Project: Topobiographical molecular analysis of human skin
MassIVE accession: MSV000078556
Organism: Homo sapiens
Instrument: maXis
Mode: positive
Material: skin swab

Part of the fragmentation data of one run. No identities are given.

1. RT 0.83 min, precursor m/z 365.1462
243.108 (791) / 244.050 (791) / 249.224 (916) / 305.263 (999) / 307.849 (874) / 333.891 (791) / 334.913 (916)

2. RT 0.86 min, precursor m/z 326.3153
97.098 (45) / 135.119 (60) / 139.105 (55) / 151.146 (53) / 172.112 (47) / 173.154 (47) / 201.184 (64) / 265.254 (47) / 267.271 (134) / 268.273 (55) / 285.277 (999) / 286.278 (198) / 287.284 (106) / 303.290 (60)

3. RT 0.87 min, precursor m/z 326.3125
97.070 (33) / 97.101 (36) / 137.132 (34) / 141.161 (46) / 155.178 (52) / 167.143 (60) / 224.932 (33) / 249.260 (41) / 267.267 (119) / 268.274 (40) / 285.277 (999) / 286.281 (252) / 303.289 (120) / 304.289 (65)

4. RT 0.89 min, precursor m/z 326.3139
109.102 (99) / 111.117 (99) / 123.115 (52) / 145.118 (59) / 153.130 (54) / 243.230 (54) / 248.236 (54) / 267.269 (183) / 268.268 (62) / 285.277 (999) / 286.280 (309) / 287.289 (59) / 303.289 (203) / 304.285 (72)

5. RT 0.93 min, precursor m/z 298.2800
95.081 (60) / 99.114 (63) / 107.085 (60) / 109.102 (69) / 141.163 (69) / 153.133 (78) / 219.211 (60) / 239.232 (179) / 251.117 (66) / 257.246 (999) / 258.250 (184) / 275.255 (213) / 276.260 (69) / 296.202 (63)

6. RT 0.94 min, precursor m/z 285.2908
103.074 (672) / 107.083 (672) / 123.118 (603) / 131.106 (706) / 135.115 (964) / 137.130 (930) / 139.111 (999) / 153.124 (861) / 163.147 (603) / 173.152 (620) / 177.163 (689) / 196.172 (758) / 243.231 (792) / 247.242 (775)

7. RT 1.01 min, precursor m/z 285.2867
97.063 (376) / 97.099 (357) / 103.075 (999) / 117.087 (394) / 121.103 (367) / 123.115 (706) / 125.096 (531) / 131.107 (339) / 167.143 (431) / 181.158 (330) / 187.165 (330) / 201.183 (660) / 215.200 (348) / 233.212 (458)

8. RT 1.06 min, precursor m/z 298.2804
97.102 (62) / 103.075 (96) / 117.086 (53) / 125.133 (91) / 153.128 (50) / 187.167 (50) / 206.965 (53) / 220.927 (53) / 223.227 (50) / 237.143 (55) / 239.235 (135) / 257.247 (999) / 258.251 (243) / 275.258 (139)

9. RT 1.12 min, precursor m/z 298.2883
95.085 (67) / 98.105 (61) / 129.093 (73) / 151.146 (73) / 179.178 (61) / 229.225 (64) / 239.239 (262) / 240.240 (64) / 257.065 (64) / 257.246 (999) / 258.250 (219) / 259.256 (61) / 275.257 (219) / 276.256 (177)

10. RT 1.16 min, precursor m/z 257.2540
97.100 (813) / 103.075 (642) / 110.107 (371) / 125.095 (999) / 131.106 (856) / 135.116 (514) / 153.126 (557) / 159.139 (385) / 167.143 (442) / 171.135 (557) / 181.164 (528) / 191.167 (656) / 201.188 (428) / 237.220 (557)

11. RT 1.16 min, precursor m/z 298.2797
123.113 (120) / 125.130 (66) / 135.116 (100) / 138.135 (69) / 147.066 (60) / 215.203 (77) / 236.971 (77) / 237.223 (63) / 239.124 (60) / 239.237 (143) / 257.246 (999) / 258.250 (169) / 275.256 (223) / 276.267 (97)

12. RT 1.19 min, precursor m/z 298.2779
95.085 (72) / 98.107 (74) / 102.067 (69) / 135.121 (74) / 177.094 (74) / 195.173 (89) / 233.221 (72) / 239.237 (175) / 240.237 (100) / 241.229 (80) / 257.246 (999) / 258.249 (269) / 275.257 (272) / 276.261 (132)

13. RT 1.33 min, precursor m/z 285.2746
95.083 (92) / 103.074 (152) / 109.101 (95) / 117.090 (122) / 121.103 (95) / 125.097 (205) / 135.117 (155) / 139.110 (107) / 145.117 (119) / 153.127 (166) / 173.153 (125) / 215.199 (166) / 229.214 (86) / 285.278 (999)

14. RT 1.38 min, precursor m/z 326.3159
109.101 (91) / 151.139 (53) / 188.169 (51) / 209.190 (102) / 215.195 (53) / 252.976 (60) / 267.265 (209) / 268.271 (86) / 285.278 (999) / 286.283 (170) / 287.288 (56) / 303.289 (130) / 304.288 (81) / 305.311 (60)

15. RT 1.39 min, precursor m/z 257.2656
95.087 (438) / 101.060 (269) / 103.073 (999) / 109.103 (303) / 117.090 (449) / 125.133 (269) / 131.103 (348) / 135.121 (326) / 159.138 (314) / 174.165 (303) / 177.156 (326) / 206.182 (281) / 213.928 (449) / 219.212 (326)

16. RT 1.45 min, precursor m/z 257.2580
93.070 (219) / 103.074 (999) / 109.101 (351) / 131.104 (377) / 135.116 (272) / 138.039 (219) / 145.120 (315) / 159.136 (377) / 167.145 (517) / 173.154 (359) / 181.161 (237) / 191.171 (272) / 200.152 (245) / 219.206 (298)

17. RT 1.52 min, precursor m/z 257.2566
96.090 (511) / 103.077 (755) / 117.093 (822) / 125.094 (999) / 131.114 (533) / 139.112 (777) / 149.133 (844) / 177.166 (622) / 178.152 (578) / 201.181 (688) / 209.188 (555) / 215.923 (578) / 219.196 (644) / 237.217 (844)

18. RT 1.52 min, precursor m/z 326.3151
103.074 (65) / 107.087 (62) / 109.103 (119) / 125.095 (99) / 137.132 (68) / 201.181 (65) / 237.970 (62) / 247.254 (65) / 249.248 (65) / 267.267 (187) / 285.277 (999) / 286.282 (190) / 303.288 (372) / 304.293 (68)

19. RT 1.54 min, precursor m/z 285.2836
95.085 (696) / 103.075 (741) / 109.104 (348) / 117.089 (711) / 129.090 (666) / 145.125 (500) / 150.139 (424) / 151.154 (408) / 159.134 (530) / 186.064 (424) / 187.172 (363) / 229.216 (999) / 247.242 (500) / 265.251 (575)

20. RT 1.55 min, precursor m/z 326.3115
95.089 (48) / 111.116 (92) / 123.115 (72) / 131.109 (50) / 159.135 (68) / 173.156 (63) / 191.189 (57) / 195.174 (50) / 245.902 (55) / 267.269 (111) / 285.278 (999) / 286.282 (148) / 303.286 (68) / 304.291 (85)

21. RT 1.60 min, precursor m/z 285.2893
95.087 (394) / 103.075 (999) / 107.088 (403) / 121.100 (495) / 125.097 (623) / 135.116 (660) / 139.112 (678) / 153.130 (449) / 159.137 (431) / 163.149 (403) / 167.147 (422) / 174.164 (440) / 247.236 (651) / 265.257 (403)

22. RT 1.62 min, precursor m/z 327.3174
95.085 (85) / 97.100 (73) / 109.099 (92) / 117.093 (96) / 137.131 (96) / 141.164 (64) / 215.204 (147) / 249.260 (85) / 267.267 (137) / 285.277 (999) / 286.282 (341) / 286.322 (60) / 303.291 (190) / 304.290 (105)

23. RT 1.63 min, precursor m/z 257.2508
89.060 (491) / 96.086 (407) / 103.075 (762) / 109.098 (610) / 111.081 (542) / 121.099 (440) / 131.107 (440) / 153.126 (627) / 159.145 (440) / 167.138 (491) / 173.153 (559) / 187.167 (914) / 191.178 (440) / 237.225 (999)

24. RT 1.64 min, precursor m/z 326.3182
123.116 (56) / 151.149 (87) / 157.119 (61) / 234.209 (63) / 247.222 (56) / 249.257 (73) / 267.271 (112) / 268.276 (53) / 283.175 (58) / 285.278 (999) / 286.283 (194) / 287.274 (56) / 303.287 (228) / 304.287 (78)

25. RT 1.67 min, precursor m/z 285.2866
95.085 (486) / 103.075 (947) / 109.100 (447) / 115.073 (500) / 117.092 (513) / 139.111 (421) / 145.124 (552) / 163.147 (513) / 167.142 (999) / 173.155 (513) / 191.180 (434) / 201.181 (802) / 247.240 (381) / 265.258 (381)

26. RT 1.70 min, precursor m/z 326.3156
100.984 (60) / 103.073 (48) / 109.103 (48) / 117.091 (91) / 250.252 (62) / 257.256 (50) / 265.246 (50) / 267.270 (98) / 283.262 (50) / 285.278 (999) / 286.282 (166) / 299.008 (72) / 303.289 (214) / 304.285 (98)

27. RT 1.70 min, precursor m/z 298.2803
95.086 (82) / 103.074 (124) / 115.071 (59) / 139.114 (62) / 140.119 (65) / 165.165 (68) / 207.105 (73) / 219.211 (59) / 221.225 (65) / 239.233 (209) / 257.247 (999) / 258.251 (166) / 259.252 (96) / 275.260 (248)

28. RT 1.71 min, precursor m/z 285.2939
97.099 (658) / 103.075 (999) / 111.115 (447) / 117.091 (634) / 125.096 (517) / 125.134 (529) / 129.091 (576) / 131.105 (740) / 153.128 (822) / 177.160 (740) / 181.160 (517) / 192.177 (458) / 243.227 (494) / 247.241 (482)

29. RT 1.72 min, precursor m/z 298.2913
103.076 (68) / 107.083 (68) / 110.103 (82) / 113.137 (75) / 139.104 (85) / 186.993 (75) / 191.164 (82) / 193.154 (71) / 219.206 (71) / 239.237 (323) / 240.241 (129) / 257.246 (999) / 258.252 (146) / 275.258 (224)

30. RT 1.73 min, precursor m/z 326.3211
97.101 (61) / 103.077 (142) / 111.114 (87) / 131.107 (64) / 157.117 (64) / 172.146 (73) / 175.135 (75) / 249.254 (106) / 251.000 (64) / 267.267 (251) / 268.272 (123) / 285.278 (999) / 286.279 (176) / 303.285 (260)

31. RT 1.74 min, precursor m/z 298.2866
103.078 (56) / 111.080 (56) / 123.116 (56) / 137.135 (107) / 149.129 (59) / 177.090 (56) / 191.181 (56) / 239.238 (168) / 257.246 (999) / 257.904 (64) / 258.248 (227) / 275.258 (238) / 276.257 (134) / 277.261 (123)

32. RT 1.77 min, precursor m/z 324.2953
95.085 (70) / 98.062 (74) / 109.101 (74) / 115.071 (84) / 123.115 (81) / 139.107 (88) / 145.122 (84) / 207.214 (88) / 247.243 (74) / 267.266 (196) / 285.277 (999) / 286.280 (235) / 303.287 (263) / 304.293 (151)

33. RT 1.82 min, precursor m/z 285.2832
95.085 (853) / 97.104 (545) / 103.075 (999) / 107.087 (472) / 111.114 (654) / 117.090 (491) / 135.118 (763) / 139.110 (599) / 143.107 (636) / 149.133 (654) / 181.158 (599) / 201.183 (491) / 244.233 (491) / 265.250 (508)

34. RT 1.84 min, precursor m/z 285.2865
95.089 (573) / 103.077 (869) / 111.116 (943) / 117.092 (518) / 135.119 (500) / 145.123 (629) / 149.130 (666) / 153.131 (999) / 160.149 (463) / 173.155 (814) / 201.184 (869) / 209.191 (500) / 215.199 (795) / 265.260 (500)

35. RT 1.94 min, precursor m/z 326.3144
97.100 (183) / 111.117 (103) / 127.149 (107) / 155.177 (103) / 173.153 (147) / 187.166 (84) / 191.041 (96) / 225.018 (88) / 249.180 (92) / 250.261 (103) / 267.267 (115) / 285.278 (999) / 286.278 (426) / 303.292 (279)

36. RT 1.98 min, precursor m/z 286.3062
90.060 (656) / 97.102 (571) / 103.076 (857) / 113.064 (542) / 117.089 (999) / 121.100 (571) / 185.154 (656) / 191.164 (542) / 214.917 (542) / 243.236 (799) / 245.057 (628) / 261.087 (542) / 267.084 (542) / 267.261 (485)

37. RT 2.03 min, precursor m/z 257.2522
103.077 (999) / 107.085 (514) / 117.091 (852) / 131.106 (441) / 139.147 (367) / 145.125 (514) / 153.125 (485) / 163.139 (353) / 193.146 (470) / 198.023 (367) / 213.924 (367) / 215.193 (353) / 219.212 (617) / 220.189 (353)

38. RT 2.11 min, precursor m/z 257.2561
101.061 (579) / 111.080 (605) / 117.092 (579) / 121.100 (579) / 123.117 (947) / 145.122 (999) / 163.147 (657) / 184.138 (683) / 193.134 (631) / 198.790 (683) / 221.052 (605) / 237.217 (815) / 240.226 (605) / 245.146 (894)

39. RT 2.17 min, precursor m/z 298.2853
96.008 (62) / 103.077 (81) / 111.080 (69) / 123.115 (66) / 149.116 (72) / 153.125 (72) / 177.165 (66) / 195.179 (75) / 207.068 (72) / 215.201 (72) / 239.233 (203) / 257.247 (999) / 258.252 (109) / 275.259 (312)

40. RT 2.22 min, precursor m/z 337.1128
139.111 (814) / 191.184 (888) / 215.197 (740) / 224.911 (740) / 237.207 (703) / 313.202 (814) / 335.215 (999)

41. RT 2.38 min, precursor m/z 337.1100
116.928 (605) / 177.087 (552) / 208.946 (526) / 209.136 (500) / 227.963 (526) / 270.098 (526) / 331.216 (999)

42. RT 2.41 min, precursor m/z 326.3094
103.075 (68) / 125.131 (51) / 139.149 (51) / 163.107 (49) / 215.198 (77) / 227.882 (49) / 249.260 (56) / 266.253 (51) / 267.268 (218) / 285.278 (999) / 286.241 (51) / 286.280 (190) / 303.288 (94) / 304.283 (105)

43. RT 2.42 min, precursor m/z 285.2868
95.082 (509) / 103.074 (999) / 112.122 (450) / 117.091 (568) / 139.111 (490) / 159.132 (470) / 163.141 (647) / 187.166 (490) / 205.193 (882) / 220.213 (431) / 247.222 (784) / 247.246 (490) / 257.930 (431) / 265.248 (431)

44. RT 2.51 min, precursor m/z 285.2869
95.085 (388) / 97.102 (596) / 103.075 (984) / 109.102 (343) / 117.089 (611) / 121.100 (552) / 125.096 (567) / 129.093 (403) / 159.137 (999) / 181.158 (358) / 187.161 (358) / 201.182 (701) / 209.187 (343) / 269.275 (373)

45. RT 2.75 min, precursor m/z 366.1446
245.008 (888) / 245.952 (814) / 322.250 (999)

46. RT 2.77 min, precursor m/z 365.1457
271.888 (777) / 289.283 (851) / 292.961 (740) / 306.104 (851) / 306.205 (740) / 307.013 (703) / 315.081 (999) / 345.248 (777) / 363.249 (518)

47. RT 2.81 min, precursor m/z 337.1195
116.999 (512) / 167.084 (512) / 203.984 (487) / 220.024 (999) / 238.034 (487) / 256.050 (439) / 298.963 (609)

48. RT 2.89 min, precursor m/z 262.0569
113.033 (49) / 131.036 (80) / 145.016 (67) / 147.037 (53) / 154.074 (88) / 180.859 (53) / 182.106 (999) / 183.109 (157) / 184.092 (49) / 217.048 (63) / 222.014 (61) / 224.003 (51) / 232.039 (92) / 235.067 (118)

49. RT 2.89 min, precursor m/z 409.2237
111.013 (63) / 113.026 (143) / 131.039 (96) / 147.031 (83) / 149.049 (74) / 165.039 (69) / 193.071 (112) / 237.100 (83) / 247.085 (999) / 248.094 (177) / 265.094 (524) / 266.104 (112) / 315.112 (87) / 363.205 (152)

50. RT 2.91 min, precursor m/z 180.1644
101.096 (149) / 107.070 (829) / 109.071 (58) / 119.055 (114) / 126.044 (193) / 141.069 (137) / 145.016 (216) / 149.049 (70) / 153.066 (70) / 154.074 (685) / 163.027 (163) / 163.131 (999) / 164.135 (167) / 175.063 (139)

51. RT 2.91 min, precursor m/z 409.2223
113.028 (77) / 129.019 (127) / 131.035 (73) / 149.050 (73) / 167.057 (68) / 175.068 (118) / 185.117 (77) / 219.088 (61) / 247.085 (999) / 248.086 (229) / 249.081 (98) / 265.096 (370) / 266.095 (91) / 363.203 (70)

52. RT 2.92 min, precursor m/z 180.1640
101.096 (100) / 106.996 (54) / 107.069 (499) / 108.072 (77) / 119.053 (60) / 126.043 (241) / 145.018 (127) / 145.122 (112) / 154.074 (251) / 160.089 (54) / 163.028 (110) / 163.133 (999) / 164.137 (114) / 175.062 (66)

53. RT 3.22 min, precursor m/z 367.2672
183.146 (100) / 185.112 (274) / 296.096 (87) / 305.993 (79) / 318.939 (83) / 326.083 (87) / 355.062 (116) / 362.348 (91) / 365.136 (999)

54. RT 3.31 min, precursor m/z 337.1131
97.100 (807) / 112.965 (768) / 221.016 (730) / 233.975 (960) / 235.047 (999) / 335.216 (576)

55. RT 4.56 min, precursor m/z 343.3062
95.085 (45) / 98.106 (43) / 105.034 (69) / 163.074 (182) / 173.093 (58) / 198.958 (37) / 240.231 (999) / 241.235 (190) / 242.243 (32) / 245.132 (35) / 261.113 (41) / 281.905 (37) / 283.878 (37)

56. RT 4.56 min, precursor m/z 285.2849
98.994 (388) / 106.086 (999) / 121.098 (721) / 136.005 (481) / 145.118 (500) / 149.132 (407) / 157.089 (351) / 163.109 (351) / 204.189 (388) / 209.196 (462) / 223.207 (444) / 229.216 (444) / 240.227 (370) / 283.145 (500)

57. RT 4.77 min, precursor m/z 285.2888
103.076 (574) / 113.136 (549) / 125.093 (524) / 129.127 (500) / 131.109 (574) / 147.114 (474) / 171.044 (474) / 181.158 (524) / 214.067 (500) / 219.980 (524) / 241.232 (599) / 247.244 (999) / 267.190 (500) / 268.265 (899)

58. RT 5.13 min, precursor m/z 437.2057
301.198 (869) / 310.160 (999) / 321.968 (825) / 339.960 (955) / 353.232 (825) / 370.259 (955) / 378.924 (912) / 393.194 (869) / 399.109 (869) / 407.197 (825) / 415.195 (651) / 422.805 (869)

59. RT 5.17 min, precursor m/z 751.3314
119.087 (63) / 209.876 (43) / 227.045 (37) / 295.813 (39) / 303.127 (45) / 337.101 (61) / 337.217 (47) / 396.219 (37) / 415.212 (37) / 437.194 (999) / 438.197 (219) / 439.197 (108) / 455.273 (37) / 618.326 (43)

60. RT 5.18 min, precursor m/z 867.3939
265.083 (30) / 333.005 (23) / 353.176 (21) / 411.090 (26) / 438.203 (23) / 452.219 (22) / 453.166 (999) / 454.166 (251) / 455.169 (102) / 456.171 (30) / 457.180 (21) / 506.790 (21) / 527.642 (24) / 823.359 (21)

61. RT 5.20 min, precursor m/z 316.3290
149.058 (999) / 150.063 (236) / 233.912 (236) / 267.978 (281) / 273.885 (247) / 296.001 (236)

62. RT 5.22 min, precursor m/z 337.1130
105.070 (928) / 254.912 (678) / 275.913 (785) / 294.924 (749) / 331.198 (785) / 335.168 (678) / 335.219 (999)

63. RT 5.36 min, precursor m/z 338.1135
101.947 (759) / 113.964 (959) / 141.958 (839) / 213.085 (999) / 238.087 (879) / 254.122 (919) / 255.074 (759) / 314.908 (759)

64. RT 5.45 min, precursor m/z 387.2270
107.048 (74) / 121.099 (45) / 130.082 (49) / 135.078 (90) / 144.055 (78) / 173.094 (138) / 174.103 (45) / 175.107 (49) / 191.105 (999) / 192.109 (134) / 236.803 (45) / 237.147 (350) / 238.151 (109) / 286.013 (45)

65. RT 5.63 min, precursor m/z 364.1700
167.040 (999) / 174.116 (825) / 357.257 (955)

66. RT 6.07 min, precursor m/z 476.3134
133.063 (62) / 135.082 (67) / 136.082 (64) / 173.101 (64) / 191.107 (999) / 192.113 (170) / 210.100 (76) / 235.125 (103) / 251.111 (70) / 253.134 (117) / 277.146 (129) / 309.206 (284) / 323.170 (76) / 324.158 (62)

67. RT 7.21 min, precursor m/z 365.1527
139.917 (825) / 192.942 (868) / 238.937 (999) / 243.099 (608) / 277.951 (825) / 326.870 (868) / 342.943 (825)

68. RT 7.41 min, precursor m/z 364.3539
107.967 (633) / 151.092 (999) / 196.041 (766) / 210.922 (666) / 285.267 (833) / 340.844 (699) / 347.315 (433) / 348.318 (866) / 355.958 (633)

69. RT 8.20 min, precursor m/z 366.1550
149.127 (689) / 237.143 (655) / 262.906 (655) / 295.749 (620) / 304.249 (758) / 309.134 (827) / 324.155 (999) / 327.204 (655)

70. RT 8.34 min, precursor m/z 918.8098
247.932 (420) / 319.932 (213) / 321.930 (299) / 431.943 (292) / 433.944 (189) / 563.978 (201) / 565.957 (670) / 603.533 (999) / 604.536 (463) / 655.979 (238) / 677.971 (731) / 789.989 (950) / 790.992 (432) / 885.785 (341)

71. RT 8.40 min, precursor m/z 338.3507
101.076 (468) / 121.100 (404) / 135.117 (425) / 139.914 (404) / 142.124 (489) / 143.958 (446) / 191.016 (468) / 194.053 (468) / 242.881 (446) / 281.235 (446) / 303.300 (999) / 321.309 (404)

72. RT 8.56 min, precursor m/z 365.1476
107.967 (948) / 173.021 (564) / 214.968 (512) / 242.850 (487) / 243.103 (999) / 338.887 (615)

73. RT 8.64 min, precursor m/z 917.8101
321.927 (211) / 339.278 (160) / 433.941 (211) / 451.958 (175) / 543.948 (175) / 565.961 (463) / 603.533 (999) / 604.537 (221) / 605.560 (165) / 677.981 (479) / 789.986 (551) / 790.987 (155) / 883.768 (196) / 915.665 (185)

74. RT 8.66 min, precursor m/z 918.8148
109.101 (206) / 265.251 (201) / 320.919 (201) / 321.931 (201) / 433.950 (264) / 451.951 (235) / 453.951 (255) / 565.962 (348) / 603.534 (999) / 604.535 (529) / 657.966 (362) / 677.968 (578) / 789.994 (539) / 885.786 (186)

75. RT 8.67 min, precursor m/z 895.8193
99.083 (87) / 247.245 (123) / 265.251 (83) / 339.286 (105) / 577.517 (999) / 578.520 (559) / 579.526 (155) / 580.528 (108) / 603.533 (786) / 604.536 (368) / 605.537 (289) / 774.458 (83) / 859.777 (346) / 861.770 (105)

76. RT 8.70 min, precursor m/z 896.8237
95.060 (60) / 109.096 (58) / 135.116 (92) / 239.235 (92) / 262.191 (60) / 265.255 (94) / 347.305 (58) / 477.016 (60) / 577.517 (999) / 578.521 (419) / 603.534 (356) / 604.539 (398) / 622.556 (105) / 859.792 (173)

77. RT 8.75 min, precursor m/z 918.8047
109.103 (177) / 247.931 (364) / 256.964 (208) / 319.928 (193) / 321.923 (213) / 340.924 (187) / 441.999 (177) / 454.930 (187) / 565.965 (484) / 603.531 (999) / 604.537 (510) / 677.970 (297) / 789.987 (755) / 885.775 (265)

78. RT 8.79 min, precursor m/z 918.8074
175.989 (247) / 258.962 (197) / 319.921 (216) / 433.941 (210) / 453.951 (382) / 543.960 (265) / 565.952 (389) / 579.530 (197) / 603.533 (999) / 604.532 (413) / 605.562 (203) / 677.978 (456) / 789.992 (450) / 915.985 (321)

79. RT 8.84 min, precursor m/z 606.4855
113.126 (266) / 117.092 (489) / 173.151 (531) / 174.143 (276) / 233.177 (255) / 241.189 (266) / 298.736 (266) / 327.783 (255) / 329.272 (255) / 505.323 (266) / 540.918 (255) / 597.954 (914) / 598.452 (999) / 598.965 (393)

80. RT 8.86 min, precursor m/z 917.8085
175.986 (392) / 247.931 (460) / 291.934 (382) / 321.925 (470) / 341.938 (578) / 577.518 (363) / 578.521 (539) / 579.520 (363) / 603.531 (999) / 604.535 (705) / 677.974 (754) / 678.967 (372) / 789.992 (940) / 915.649 (363)

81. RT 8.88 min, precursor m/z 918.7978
119.085 (247) / 247.934 (301) / 250.912 (421) / 321.931 (295) / 433.944 (277) / 453.949 (253) / 565.959 (511) / 583.886 (247) / 603.531 (704) / 604.539 (451) / 677.978 (926) / 789.995 (813) / 916.995 (241) / 918.785 (999)

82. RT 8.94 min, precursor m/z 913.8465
117.092 (84) / 175.133 (124) / 339.290 (121) / 474.857 (84) / 577.518 (999) / 578.521 (370) / 579.523 (199) / 603.537 (641) / 604.535 (352) / 605.542 (118) / 859.776 (104) / 895.797 (656) / 896.796 (358) / 897.796 (173)

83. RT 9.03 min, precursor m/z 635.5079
115.111 (678) / 117.089 (813) / 225.881 (390) / 243.174 (474) / 249.208 (356) / 263.238 (440) / 269.719 (356) / 289.240 (678) / 430.786 (356) / 626.974 (999) / 627.479 (897) / 629.429 (356) / 632.461 (423) / 633.459 (423)

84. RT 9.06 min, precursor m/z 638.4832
115.111 (113) / 173.154 (98) / 231.192 (117) / 233.182 (132) / 327.759 (113) / 387.270 (147) / 626.974 (222) / 627.470 (200) / 627.981 (136) / 635.428 (109) / 635.487 (818) / 635.990 (999) / 636.494 (539) / 636.625 (128)

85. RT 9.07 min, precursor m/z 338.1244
95.083 (703) / 127.156 (999) / 197.869 (962)

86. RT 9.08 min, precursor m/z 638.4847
173.154 (267) / 231.198 (115) / 233.180 (75) / 269.705 (75) / 272.187 (75) / 327.777 (81) / 430.275 (87) / 626.972 (155) / 627.475 (115) / 627.983 (180) / 629.448 (121) / 635.489 (999) / 635.992 (841) / 636.495 (391)

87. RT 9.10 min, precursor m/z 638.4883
115.111 (176) / 141.113 (90) / 245.145 (90) / 272.702 (127) / 298.740 (86) / 356.776 (90) / 626.971 (197) / 627.013 (98) / 627.972 (147) / 629.447 (188) / 630.458 (106) / 635.484 (999) / 635.991 (495) / 636.491 (672)

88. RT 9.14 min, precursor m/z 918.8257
265.255 (431) / 579.517 (267) / 603.533 (741) / 604.536 (999) / 605.543 (301) / 661.534 (319) / 680.464 (284) / 915.009 (250) / 915.664 (353) / 915.767 (413) / 915.991 (345) / 916.330 (284) / 916.678 (560) / 916.999 (319)

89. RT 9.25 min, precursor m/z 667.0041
115.112 (131) / 173.153 (183) / 299.727 (93) / 330.742 (93) / 359.267 (86) / 467.985 (93) / 656.008 (124) / 656.499 (204) / 656.991 (111) / 663.582 (176) / 664.404 (104) / 664.510 (999) / 664.586 (104) / 665.012 (909)

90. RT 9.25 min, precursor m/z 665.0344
118.096 (733) / 231.192 (966) / 269.712 (800) / 304.236 (800) / 326.903 (766) / 425.254 (733) / 504.850 (833) / 554.407 (899) / 656.998 (833) / 657.962 (966) / 662.152 (733) / 662.572 (766) / 663.370 (733) / 663.468 (999)

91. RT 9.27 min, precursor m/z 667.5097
115.112 (149) / 173.155 (217) / 233.174 (128) / 387.310 (119) / 388.787 (106) / 415.321 (111) / 655.998 (229) / 656.502 (162) / 658.982 (183) / 664.512 (999) / 665.012 (705) / 665.514 (591) / 665.581 (115) / 666.009 (225)
